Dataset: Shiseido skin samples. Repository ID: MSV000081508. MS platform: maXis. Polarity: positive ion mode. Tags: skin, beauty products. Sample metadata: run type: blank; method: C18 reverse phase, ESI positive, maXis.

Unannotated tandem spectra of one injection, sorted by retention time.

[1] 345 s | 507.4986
[507.4958,100]; [505.0838,23]; [502.7712,33]; [498.4892,87]; [492.9630,23]; [490.8030,20]; [489.8124,12]; [478.8133,28]; [474.7903,15]; [463.2543,42]; [461.0052,11]; [450.8082,19]; [446.8466,17]; [444.8726,28]; [413.0258,29]; [410.8604,24]; [395.8861,20]; [366.8503,25]; [338.8196,23]; [308.9044,29]; [123.1179,11]

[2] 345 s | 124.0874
[124.0878,100]; [120.9881,12]; [89.0202,14]; [85.0720,6]

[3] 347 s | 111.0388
[101.1098,17]; [99.0119,82]; [97.0264,75]; [91.0260,100]; [90.0086,97]; [79.0175,97]

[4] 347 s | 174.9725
[174.9743,100]; [156.9728,25]

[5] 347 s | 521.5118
[516.5003,30]; [508.1468,18]; [508.0127,34]; [507.4985,100]; [503.7982,24]; [498.9994,24]; [498.5049,37]; [480.4649,35]; [467.1563,44]; [453.9612,16]; [451.4828,21]; [447.8110,18]; [446.4225,23]; [439.8118,19]; [395.9402,19]; [388.9034,19]; [369.3665,21]; [342.9220,17]; [339.9391,18]; [337.9445,20]; [333.8243,21]; [330.9722,26]; [321.8369,28]; [294.9068,21]; [284.0213,20]; [229.9212,21]; [227.9304,21]; [165.9436,21]

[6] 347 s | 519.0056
[511.0288,18]; [510.3352,9]; [508.9460,8]; [507.9931,27]; [507.4953,100]; [498.5001,80]; [498.2020,18]; [487.0495,10]; [472.8058,11]; [470.7960,23]; [462.3887,11]; [458.9328,23]; [458.0717,19]; [433.9366,18]; [327.8201,19]; [314.8540,19]; [309.1395,14]; [259.9396,35]; [186.9837,15]

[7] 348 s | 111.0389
[99.0131,100]; [97.0246,26]; [92.9885,81]; [88.0190,26]; [80.0364,33]

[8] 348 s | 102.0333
[100.0296,55]; [88.0236,100]; [84.9737,28]

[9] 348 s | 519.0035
[516.5084,15]; [510.9941,22]; [510.5088,14]; [507.9989,19]; [507.4980,100]; [501.7944,16]; [501.0656,12]; [498.9974,26]; [498.5051,35]; [495.8233,13]; [475.9619,14]; [471.2854,9]; [466.8248,6]; [451.9528,18]; [451.4922,12]; [450.9119,11]; [433.9543,10]; [432.5043,11]; [423.8539,12]; [413.9141,11]; [344.8353,13]; [339.9195,7]; [319.9276,12]; [313.3565,17]; [259.9372,7]; [254.1337,14]; [250.9058,11]; [248.9963,10]

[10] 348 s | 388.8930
[386.8866,62]; [383.1972,15]; [377.8971,57]; [371.2456,39]; [370.8850,80]; [368.8770,67]; [366.8674,92]; [335.8595,70]; [333.8636,74]; [328.9212,32]; [321.1261,44]; [316.8445,90]; [314.8615,59]; [310.9135,53]; [296.8422,68]; [296.0235,34]; [293.7334,35]; [292.9077,100]; [290.9004,65]; [256.8819,18]; [254.8786,65]; [247.9021,85]

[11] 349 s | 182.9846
[177.9757,64]; [172.9666,61]; [159.9662,100]; [141.9542,27]; [113.9568,29]; [97.9692,31]; [90.9379,44]

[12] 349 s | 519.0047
[519.0107,18]; [515.9894,29]; [510.0123,20]; [507.9995,18]; [507.5056,83]; [503.8304,19]; [502.3824,20]; [501.8080,23]; [500.9746,25]; [498.9769,23]; [498.4925,100]; [480.4878,37]; [460.3449,19]; [456.8300,17]; [451.9485,11]; [443.8416,17]; [435.0100,20]; [413.9003,20]; [398.8639,18]; [390.8575,17]; [380.9949,14]; [367.3661,33]; [248.9486,22]; [248.9163,10]; [247.9398,15]; [205.9130,25]; [123.1276,23]; [95.0083,15]

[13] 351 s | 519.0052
[516.9975,24]; [516.5186,28]; [508.1586,20]; [508.0123,21]; [507.4977,100]; [504.2597,21]; [499.5013,20]; [498.4977,25]; [497.8892,17]; [489.9943,19]; [486.1208,4]; [456.4924,22]; [452.8359,19]; [443.8158,16]; [435.7733,16]; [428.3550,18]; [413.7410,22]; [412.9465,15]; [397.8763,25]; [395.4877,18]; [384.3108,14]; [379.9660,20]; [321.9398,17]; [265.9578,28]; [256.9753,15]; [248.9211,27]

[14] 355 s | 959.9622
[959.9651,100]; [958.0111,12]; [916.0818,8]; [879.6440,6]; [873.9777,14]; [854.7484,5]; [828.1581,9]; [801.7435,10]; [781.6164,12]; [745.4303,3]; [739.0558,8]; [728.5991,8]; [726.7067,3]; [691.7496,11]; [676.9529,2]; [675.7265,4]; [285.0420,6]

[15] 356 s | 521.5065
[519.4927,21]; [510.0130,19]; [507.9880,36]; [507.4981,100]; [501.9936,12]; [501.7322,26]; [498.9939,24]; [498.4827,21]; [498.4594,17]; [493.8058,16]; [493.2446,17]; [483.0953,11]; [467.8247,20]; [466.3397,13]; [454.9242,12]; [454.8184,18]; [453.9445,8]; [449.0283,16]; [442.7744,21]; [408.8115,8]; [397.8931,10]; [383.8261,18]; [366.8081,11]; [354.9149,26]; [309.3238,14]; [299.9028,26]; [250.9145,12]; [226.8946,11]

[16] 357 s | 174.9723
[174.9727,100]; [151.9744,9]; [149.0617,15]; [138.9684,16]; [124.9690,24]

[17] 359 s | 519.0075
[517.3307,17]; [516.5228,13]; [507.9893,14]; [507.4995,100]; [502.0934,17]; [499.4991,21]; [498.4916,26]; [473.8063,16]; [469.3401,12]; [451.4938,12]; [442.9153,11]; [433.9437,16]; [417.7763,15]; [395.8932,6]; [386.8022,14]; [381.3620,12]; [376.8099,9]; [345.8962,6]; [343.0259,13]; [339.9568,10]; [327.8385,10]; [313.8026,10]; [306.8678,6]; [249.0009,16]; [247.0105,11]; [186.9762,13]; [136.9146,11]

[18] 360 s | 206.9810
[206.9789,100]; [152.9457,32]

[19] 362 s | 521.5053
[519.0382,22]; [516.9994,12]; [509.3328,27]; [508.4857,21]; [507.9958,34]; [507.4941,100]; [501.8053,14]; [498.9862,18]; [498.6707,22]; [498.5013,32]; [474.5527,19]; [468.3253,18]; [467.8325,25]; [451.4901,22]; [437.3581,17]; [436.8469,27]; [426.8395,14]; [415.9372,10]; [410.8207,24]; [409.8224,14]; [404.4869,17]; [391.0137,26]; [371.9346,20]; [371.0079,13]; [333.4069,27]; [255.8885,22]; [252.8643,21]; [207.0535,16]

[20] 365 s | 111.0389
[100.0489,17]; [99.0115,100]; [96.0077,24]; [91.0283,62]; [88.0224,94]; [87.0018,70]

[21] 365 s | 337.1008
[337.1054,100]; [335.2563,14]; [335.1808,30]; [334.8952,19]; [331.2201,16]; [308.9129,26]; [299.9195,29]; [280.8819,31]; [271.9078,41]; [269.9019,17]; [264.0631,15]; [262.8922,18]; [261.2172,8]; [247.0662,5]; [205.2055,22]; [168.8605,24]

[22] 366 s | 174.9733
[174.9735,100]; [156.9603,21]; [150.0409,22]; [138.9550,5]

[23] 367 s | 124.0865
[124.0876,100]; [109.5346,21]

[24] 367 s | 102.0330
[99.0231,49]; [97.0306,100]; [88.0191,52]; [84.9635,51]

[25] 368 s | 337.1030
[335.2157,93]; [302.8728,78]; [299.9039,56]; [294.2805,21]; [293.9595,27]; [272.8738,36]; [260.9175,100]; [231.0994,61]

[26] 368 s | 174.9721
[174.9709,100]

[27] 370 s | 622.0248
[622.0324,100]; [600.2657,14]; [597.0096,12]; [558.0120,13]; [557.7459,16]; [552.7480,16]; [540.0314,21]; [539.9986,24]; [519.9911,13]; [512.7737,18]; [506.3243,15]; [477.9897,20]; [475.9842,15]; [462.8089,14]; [458.8317,14]; [455.9902,16]; [449.8531,29]; [439.3613,16]; [421.8532,18]; [378.3245,14]; [372.8418,22]; [363.8289,28]; [332.9329,17]; [326.8146,16]; [321.8773,15]; [316.8819,11]; [303.8836,19]; [289.9418,18]

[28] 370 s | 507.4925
[507.4982,46]; [505.0189,14]; [498.4874,100]; [491.8251,27]; [488.8592,30]; [480.4744,7]; [476.3053,20]; [472.8653,15]; [464.0106,13]; [459.3227,17]; [450.3157,13]; [434.7790,18]; [380.8894,20]; [378.4356,21]; [371.3346,25]; [370.3633,20]; [347.8977,32]; [345.9327,21]; [340.3755,20]; [337.8289,29]; [327.0427,23]; [308.3367,26]; [275.0985,26]; [230.9860,23]; [175.9870,21]

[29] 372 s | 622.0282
[622.0259,100]; [596.4435,14]; [584.9876,11]; [546.5422,15]; [524.9917,11]; [518.8182,12]; [516.9681,13]; [473.7210,22]; [450.8506,11]; [450.1195,20]; [438.8369,12]; [437.8580,15]; [429.8595,15]; [413.9633,11]; [408.3705,12]; [390.8411,11]; [371.9888,11]; [369.3813,12]; [360.8608,13]; [350.8540,19]; [349.9654,14]; [344.8178,16]; [330.9756,13]; [329.8906,25]; [308.9223,18]; [271.9259,19]; [266.8487,14]; [191.9531,14]

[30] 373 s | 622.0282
[622.0280,100]; [616.3885,8]; [597.4099,12]; [595.7442,9]; [593.1689,7]; [588.7650,20]; [558.0143,13]; [550.9783,7]; [549.7287,6]; [539.9909,7]; [537.7947,13]; [536.9796,12]; [530.2724,10]; [525.7906,9]; [512.7490,6]; [494.0083,17]; [488.3573,12]; [473.3224,16]; [460.7869,10]; [421.8479,14]; [399.8606,18]; [392.8228,8]; [390.8368,16]; [379.0060,3]; [321.9296,10]; [285.9544,11]; [263.0891,14]; [169.9510,13]

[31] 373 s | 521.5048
[507.9953,22]; [507.4909,100]; [498.4960,45]; [491.8492,14]; [486.8430,16]; [482.3398,25]; [479.7994,26]; [478.4568,21]; [477.1402,24]; [472.8551,16]; [444.7744,18]; [431.9241,17]; [429.8020,7]; [424.4734,22]; [422.4928,7]; [408.8148,22]; [395.3217,31]; [394.7916,15]; [390.8076,28]; [382.1523,36]; [370.8759,16]; [360.9459,38]; [310.9066,19]; [304.8654,17]; [299.9861,36]; [250.9046,20]; [229.9532,23]; [189.9896,10]

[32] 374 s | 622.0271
[622.0262,100]; [553.7737,11]; [549.7277,15]; [546.7808,19]; [541.0211,13]; [531.7909,16]; [506.8217,8]; [481.8298,16]; [479.0053,13]; [477.9780,9]; [452.2166,4]; [451.2334,13]; [450.3257,14]; [438.3664,19]; [435.0946,10]; [413.7721,11]; [411.8212,8]; [390.8469,12]; [376.8057,21]; [360.3677,12]; [325.2618,13]; [306.9254,9]; [252.8646,13]; [247.9279,11]; [228.9064,10]; [225.9362,20]; [203.0443,8]; [114.0897,11]

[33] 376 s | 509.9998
[509.9925,27]; [508.0070,15]; [507.4943,100]; [506.8304,15]; [499.0014,40]; [498.5006,30]; [474.9378,13]; [469.7783,12]; [460.9441,12]; [458.0021,20]; [448.8405,10]; [443.8022,13]; [442.4712,25]; [434.8395,15]; [428.8278,11]; [411.9413,13]; [410.8680,21]; [382.8268,11]; [379.0073,17]; [375.8041,12]; [325.8227,14]; [321.9344,11]; [321.2092,10]; [268.0046,25]; [241.0829,10]; [236.9604,15]; [236.7937,15]; [188.9856,18]

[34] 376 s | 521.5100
[516.5021,26]; [508.4860,20]; [507.9012,13]; [507.5013,100]; [505.9795,10]; [504.8771,20]; [504.0424,14]; [498.5052,32]; [484.8196,15]; [473.9376,9]; [454.2709,24]; [451.4727,12]; [450.9876,17]; [443.0452,15]; [434.7805,15]; [433.9468,11]; [404.4767,20]; [395.9920,14]; [339.9331,13]; [323.8513,14]; [322.8907,22]; [321.9366,13]; [303.8385,21]; [295.8720,13]; [229.9223,17]; [150.9677,16]; [111.0835,18]

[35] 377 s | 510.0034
[507.9890,22]; [507.8068,35]; [507.4872,100]; [507.1489,21]; [505.7679,38]; [504.6542,42]; [499.0507,9]; [498.4851,77]; [490.7945,29]; [489.5095,24]; [474.7507,24]; [472.9513,15]; [454.9449,29]; [451.9597,19]; [438.3519,38]; [436.7710,25]; [431.9509,23]; [430.8658,26]; [430.8411,31]; [427.1108,9]; [411.1146,21]; [398.7944,16]; [395.8980,29]; [368.7608,25]; [368.0039,29]; [334.9593,23]; [328.8838,48]; [249.9244,28]

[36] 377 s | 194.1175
[176.9793,100]; [174.9749,30]; [136.0473,36]

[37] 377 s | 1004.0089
[965.6406,9]; [955.6766,6]; [949.6387,20]; [947.0679,6]; [944.9509,7]; [944.0665,8]; [943.9922,100]; [903.6203,7]; [897.6155,11]; [883.1029,16]; [881.6043,9]; [853.2169,9]; [848.5386,10]; [847.6302,28]; [845.3042,26]; [830.0992,20]; [815.4929,19]; [620.6505,8]; [245.9375,13]; [84.9141,20]

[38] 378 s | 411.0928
[411.0927,100]; [400.3679,12]; [395.3551,10]; [393.3337,12]; [393.0702,8]; [388.8813,8]; [383.8268,7]; [374.9003,5]; [372.8804,5]; [370.8799,6]; [359.8637,11]; [345.9204,15]; [339.8921,11]; [304.8321,9]; [272.9182,7]; [251.9246,13]; [248.8299,11]

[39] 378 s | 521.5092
[518.8611,26]; [518.2228,21]; [515.5358,9]; [511.9951,29]; [511.0295,39]; [508.5017,20]; [507.6103,33]; [507.5065,100]; [506.8091,18]; [498.4868,61]; [494.7883,35]; [486.8052,45]; [480.3393,44]; [471.2368,22]; [456.8255,34]; [433.9150,32]; [431.9486,29]; [423.8413,26]; [416.9813,31]; [395.4859,30]; [383.9459,12]; [340.9241,19]; [336.9026,6]; [320.8837,41]; [301.9062,24]; [292.9740,10]; [274.8733,34]; [245.9310,28]

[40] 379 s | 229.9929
[229.9910,62]; [192.1461,28]; [191.9184,100]; [189.1224,9]; [168.9118,62]; [110.1473,31]; [82.9459,77]

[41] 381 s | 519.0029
[516.4800,28]; [509.3808,15]; [509.3228,26]; [509.2370,15]; [508.0067,37]; [507.4975,90]; [501.8703,24]; [500.2683,42]; [498.9903,40]; [498.4928,100]; [491.3083,19]; [474.1839,28]; [473.8195,42]; [464.8424,17]; [453.9518,20]; [442.4800,41]; [441.4878,41]; [428.9986,31]; [404.9853,38]; [400.1864,29]; [384.8397,22]; [360.9266,26]; [356.9384,25]; [316.8276,29]; [306.3514,37]; [289.9560,27]; [245.9298,28]; [229.9171,41]

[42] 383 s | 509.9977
[507.4998,100]; [506.8154,12]; [499.0207,27]; [498.4880,26]; [488.4623,6]; [475.5525,32]; [451.4842,15]; [447.8416,14]; [443.9936,17]; [442.4832,21]; [441.5125,25]; [402.8155,27]; [392.8812,15]; [391.1680,12]; [360.3224,5]; [354.3656,23]; [336.8196,29]; [332.8972,12]; [330.8642,12]; [328.8536,11]; [290.8973,18]; [266.8488,4]; [173.0069,18]; [161.0385,15]; [134.9882,24]; [133.0858,20]

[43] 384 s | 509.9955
[507.9912,45]; [507.8167,27]; [507.4972,100]; [499.5099,16]; [498.4940,47]; [493.8245,8]; [490.8539,11]; [479.0276,11]; [465.8157,19]; [433.9407,16]; [429.2162,18]; [403.3163,7]; [395.4786,14]; [374.9944,22]; [365.2177,31]; [332.8548,25]; [321.8972,13]; [308.9115,23]; [269.8385,29]; [229.9240,19]; [120.9852,13]; [113.9623,27]

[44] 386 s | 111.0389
[106.9618,34]; [100.0116,48]; [97.0259,37]; [97.0068,55]; [96.0132,100]; [92.9367,31]; [88.0226,59]

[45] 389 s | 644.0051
[644.0030,100]; [639.0052,28]; [627.4161,23]; [626.7391,36]; [622.7590,18]; [621.5283,29]; [600.0381,30]; [594.7864,26]; [593.4111,36]; [550.7631,23]; [544.2533,28]; [537.2877,43]; [510.7593,19]; [501.3195,42]; [471.7580,32]; [467.8078,16]; [464.2676,37]; [454.7384,8]; [438.8275,41]; [424.8330,33]; [377.2606,37]; [334.8405,40]; [299.8545,28]; [283.9006,37]; [194.0713,15]; [177.1089,38]

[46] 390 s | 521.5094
[516.4985,56]; [507.9955,32]; [507.5049,94]; [501.5814,34]; [499.6595,12]; [498.4887,100]; [473.8331,31]; [469.8631,8]; [467.8454,34]; [462.4395,9]; [444.8542,24]; [439.7792,20]; [439.1566,41]; [435.8430,32]; [434.9400,16]; [433.9395,24]; [430.7636,25]; [420.8314,15]; [417.8235,51]; [386.3651,26]; [369.8753,37]; [350.8702,14]; [350.3966,37]; [304.8843,43]; [272.8783,15]; [269.8768,23]; [230.0870,9]; [173.9911,26]

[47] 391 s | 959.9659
[959.9702,100]; [957.4740,12]; [941.4205,16]; [922.9870,8]; [908.5981,7]; [886.5941,10]; [874.6882,6]; [856.6028,24]; [846.6382,7]; [810.8361,2]; [754.6790,6]; [719.6357,7]; [714.8209,9]; [661.6451,19]; [645.6605,13]; [634.5622,9]; [625.7027,17]; [605.0742,12]; [577.7349,12]; [549.2616,11]; [234.9066,9]; [104.9984,21]

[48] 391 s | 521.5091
[519.5159,21]; [516.4937,22]; [511.2899,22]; [507.7800,25]; [507.4985,80]; [498.4942,100]; [493.0040,19]; [472.8658,21]; [472.4930,17]; [445.3128,25]; [436.8636,28]; [436.0469,20]; [433.9667,23]; [415.9034,37]; [407.9972,25]; [392.8118,18]; [376.8609,17]; [362.8609,25]; [348.8647,17]; [337.8676,21]; [330.8431,25]; [296.8383,15]; [293.9122,24]; [250.9098,15]; [249.0046,15]; [245.9391,25]; [131.0678,28]; [116.0686,21]

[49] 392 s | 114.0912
[114.0918,100]; [96.0820,24]

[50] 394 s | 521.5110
[517.0057,21]; [515.2016,24]; [510.7652,25]; [508.5274,33]; [508.0102,35]; [507.4970,100]; [501.2323,17]; [498.4889,46]; [490.7456,16]; [490.0009,23]; [465.0743,22]; [464.6913,5]; [463.8045,22]; [459.7947,13]; [453.9471,15]; [444.2385,13]; [432.9259,18]; [430.8951,14]; [428.8400,44]; [420.7790,21]; [402.3503,11]; [310.8817,17]

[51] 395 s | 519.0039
[517.4022,9]; [516.5048,24]; [516.4019,12]; [508.0077,20]; [507.5002,100]; [502.2651,22]; [500.8514,11]; [500.8038,18]; [499.0272,13]; [498.4757,15]; [446.1724,6]; [442.7984,9]; [438.7811,18]; [432.8440,26]; [381.2440,14]; [377.9732,13]; [347.3032,19]; [320.9106,14]; [317.2172,6]; [314.8415,13]; [283.8456,18]; [257.9107,5]; [182.9698,14]
